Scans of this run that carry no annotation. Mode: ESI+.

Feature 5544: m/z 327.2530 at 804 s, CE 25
81.070 | 49% / 89.060 | 68% / 109.102 | 35% / 124.940 | 39% / 127.112 | 87% / 133.086 | 65% / 179.807 | 33% / 302.172 | 29% / 327.252 | 100%

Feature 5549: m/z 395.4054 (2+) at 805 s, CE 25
97.483 | 8% / 337.849 | 8% / 358.363 | 5% / 386.892 | 94% / 387.394 | 26% / 395.405 | 100% / 732.741 | 5%

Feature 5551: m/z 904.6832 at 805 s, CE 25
92.966 | 5% / 184.074 | 6% / 836.695 | 100% / 858.657 | 7%

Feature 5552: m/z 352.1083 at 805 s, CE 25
102.128 | 100% / 107.848 | 6% / 332.303 | 7%

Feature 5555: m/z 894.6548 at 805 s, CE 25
92.966 | 7% / 184.073 | 6% / 580.150 | 6% / 836.695 | 100%

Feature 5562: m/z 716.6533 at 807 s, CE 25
78.243 | 2% / 79.628 | 5% / 81.847 | 2% / 88.388 | 2% / 97.481 | 7% / 114.661 | 2% / 173.353 | 2% / 198.120 | 1% / 222.581 | 1% / 296.563 | 2% / 716.653 | 100%

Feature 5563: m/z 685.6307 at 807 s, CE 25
91.058 | 2% / 209.029 | 1% / 355.071 | 2% / 359.030 | 4% / 360.031 | 2% / 430.097 | 2% / 431.086 | 1% / 475.306 | 1% / 570.551 | 4% / 587.203 | 1% / 685.632 | 100%

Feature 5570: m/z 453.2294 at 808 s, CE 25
102.128 | 100%

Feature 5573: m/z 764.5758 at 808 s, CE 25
102.128 | 100%

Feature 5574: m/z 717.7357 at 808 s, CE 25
125.108 | 91% / 147.903 | 4% / 181.890 | 4% / 522.595 | 4% / 593.635 | 100% / 674.687 | 10%

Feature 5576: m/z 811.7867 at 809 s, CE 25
141.985 | 2% / 184.073 | 3% / 201.130 | 2% / 811.784 | 100%

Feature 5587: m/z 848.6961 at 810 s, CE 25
184.073 | 3% / 212.177 | 1% / 254.744 | 1% / 848.695 | 100%

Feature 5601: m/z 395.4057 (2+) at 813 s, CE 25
97.480 | 5% / 337.850 | 8% / 386.892 | 97% / 387.393 | 33% / 395.406 | 100% / 522.598 | 4% / 732.737 | 5%

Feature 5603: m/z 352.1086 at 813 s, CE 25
102.128 | 100%

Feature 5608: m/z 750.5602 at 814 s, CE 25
88.113 | 100% / 473.104 | 4% / 593.286 | 4%

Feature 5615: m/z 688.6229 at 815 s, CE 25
103.882 | 2% / 123.028 | 2% / 133.087 | 2% / 174.969 | 2% / 194.034 | 2% / 688.622 | 100%

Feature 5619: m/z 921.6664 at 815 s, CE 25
92.100 | 61% / 184.074 | 100% / 420.854 | 58% / 425.495 | 49% / 491.336 | 54% / 777.485 | 53%

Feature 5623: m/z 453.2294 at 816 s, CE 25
102.128 | 100%

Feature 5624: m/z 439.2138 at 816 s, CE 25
88.113 | 42% / 102.128 | 100% / 378.968 | 5% / 417.956 | 5%

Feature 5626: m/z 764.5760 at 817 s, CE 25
102.128 | 100%

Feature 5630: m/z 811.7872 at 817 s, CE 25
78.869 | 1% / 149.814 | 2% / 178.865 | 2% / 184.074 | 3% / 224.896 | 2% / 229.814 | 1% / 476.933 | 2% / 733.340 | 2% / 811.785 | 100%

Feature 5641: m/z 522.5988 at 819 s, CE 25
97.479 | 6% / 97.485 | 8% / 108.168 | 3% / 111.867 | 3% / 125.630 | 3% / 522.598 | 100%

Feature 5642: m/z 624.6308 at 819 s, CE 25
153.026 | 14% / 226.953 | 15% / 235.772 | 15% / 266.284 | 22% / 284.294 | 38% / 302.306 | 26% / 340.358 | 39% / 576.779 | 17% / 606.619 | 54% / 624.624 | 100%

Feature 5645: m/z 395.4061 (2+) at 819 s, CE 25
337.851 | 9% / 386.892 | 88% / 387.393 | 22% / 395.405 | 100% / 522.600 | 4% / 732.738 | 4%

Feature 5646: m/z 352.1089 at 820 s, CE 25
81.273 | 5% / 97.483 | 24% / 102.128 | 100% / 245.400 | 6%

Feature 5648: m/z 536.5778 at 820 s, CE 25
270.029 | 1% / 299.063 | 2% / 416.161 | 1% / 536.577 | 100%

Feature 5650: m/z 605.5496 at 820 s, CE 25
85.102 | 1% / 85.970 | 1% / 107.986 | 2% / 198.080 | 2% / 527.339 | 2% / 605.549 | 100%

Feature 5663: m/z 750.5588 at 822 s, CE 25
88.113 | 100% / 184.073 | 5%

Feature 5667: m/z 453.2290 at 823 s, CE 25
102.128 | 100% / 216.098 | 6% / 231.000 | 6%

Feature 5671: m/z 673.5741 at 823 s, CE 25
115.123 | 1% / 367.319 | 1% / 389.308 | 1% / 395.363 | 1% / 673.573 | 100%

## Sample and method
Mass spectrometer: Thermo Q Exactive Orbitrap
Run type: pooled QC
Method: positive ion mode
Run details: material: Renal cancer cells (RCC4); sample source: Renal cancer cells (RCC4) Factor Value[Ion
Title: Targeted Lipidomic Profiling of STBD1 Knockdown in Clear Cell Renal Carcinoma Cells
